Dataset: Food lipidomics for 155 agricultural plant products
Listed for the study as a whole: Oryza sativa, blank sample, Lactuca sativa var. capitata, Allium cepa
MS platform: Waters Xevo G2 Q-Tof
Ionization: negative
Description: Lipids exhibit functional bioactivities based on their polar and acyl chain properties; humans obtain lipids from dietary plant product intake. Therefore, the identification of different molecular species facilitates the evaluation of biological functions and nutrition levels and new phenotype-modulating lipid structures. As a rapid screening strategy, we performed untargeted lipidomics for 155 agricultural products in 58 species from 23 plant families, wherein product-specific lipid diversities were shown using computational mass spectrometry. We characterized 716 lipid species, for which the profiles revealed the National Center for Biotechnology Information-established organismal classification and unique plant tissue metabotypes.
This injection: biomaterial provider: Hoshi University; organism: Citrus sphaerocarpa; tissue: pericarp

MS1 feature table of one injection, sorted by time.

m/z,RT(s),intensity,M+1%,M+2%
944.734,296,3.3e2,-,-
685.492,296,1.7e2,-,-
545.429,296,3.1e2,-,-
965.697,296,2.9e2,-,-
846.650,296,2.5e2,-,-
862.623,297,1.2e2,-,-
835.604,297,2.9e2,77,-
790.627,297,2.6e2,-,-
121.043,297,2.5e2,-,-
980.714,297,1.7e2,-,-
733.600,297,1.4e2,-,-
833.610,297,4.4e2,-,-
828.574,297,4.2e2,-,-
819.600,297,1.9e2,-,-
961.711,297,1.8e2,-,-
1261.741,297,1.5e2,-,-
381.370,297,4.0e2,-,-
546.421,297,3.0e2,-,-
802.557,298,4.4e2,-,-
1056.682,298,4.4e2,-,-
964.685,298,3.5e2,-,-
970.718,298,2.6e2,-,-
106.040,298,1.8e2,-,-
776.616,298,6.1e2,-,-
953.704,298,5.0e2,-,-
834.621,298,4.6e2,-,-
816.573,298,2.9e2,-,-
546.434,298,2.6e2,-,-
670.595,298,2.1e2,-,-
857.601,298,1.6e2,-,-
134.037,298,1.5e2,-,-
993.665,298,3.9e2,-,-
845.669,298,3.2e2,-,-
130.042,298,1.7e2,-,-
148.049,298,4.7e2,-,-
804.557,298,2.7e2,-,-
957.609,298,2.2e2,-,-
942.510,298,2.1e2,-,-
984.714,299,5.0e2,-,-
826.558,299,3.0e2,-,-
133.015,299,2.0e2,-,-
939.677,299,2.0e2,-,-
941.555,299,1.4e2,-,-
121.040,299,1.9e2,-,-
320.706,299,1.8e2,-,-
698.481,299,3.6e2,-,-
804.594,299,2.6e2,-,-
1082.710,299,1.8e2,-,-
831.589,300,5.4e2,-,-
996.714,300,4.0e2,-,-
106.037,300,3.2e2,-,-
322.710,300,2.0e2,-,-
672.476,300,5.9e2,-,-
940.550,300,2.4e2,-,-
960.721,300,2.2e2,-,-
542.490,300,2.1e2,-,-
133.011,300,2.1e2,-,-
683.601,301,5.8e2,-,-
953.704,301,4.5e2,-,-
693.447,301,3.6e2,-,-
123.056,301,1.5e2,-,-
957.691,301,5.4e2,-,-
516.404,301,2.7e2,-,-
696.472,301,4.1e2,-,-
699.493,301,2.9e2,-,-
800.563,301,2.1e2,-,-
833.614,301,4.8e2,-,-
322.717,301,4.0e2,-,-
142.882,301,3.7e2,-,-
985.726,301,2.9e2,-,-
101.932,301,2.4e2,-,-
926.640,302,2.8e2,-,-
918.667,302,1.7e2,-,-
693.456,302,5.0e2,-,-
788.622,302,3.4e2,-,-
516.415,302,1.9e2,-,-
987.551,302,2.9e2,-,-
840.577,302,2.6e2,73,-
952.700,302,1.6e2,-,-
180.837,302,5.6e2,-,-
833.620,302,3.5e2,54,-
952.684,302,2.6e2,-,-
134.035,302,2.3e2,-,-
144.878,302,2.2e2,-,-
987.577,302,2.1e2,-,-
829.576,302,1.4e2,-,-
867.627,303,4.6e2,-,-
718.567,303,4.4e2,-,-
963.684,303,4.0e2,-,-
845.599,303,2.3e2,-,-
367.352,303,1.8e2,-,-
928.605,303,1.6e2,-,-
187.942,303,1.4e2,-,-
728.600,303,3.8e2,-,-
720.577,303,3.2e2,-,-
990.641,303,2.9e2,-,-
951.691,303,5.4e2,-,-
913.667,303,2.8e2,-,-
136.052,303,2.1e2,-,-
969.727,303,3.6e2,-,-
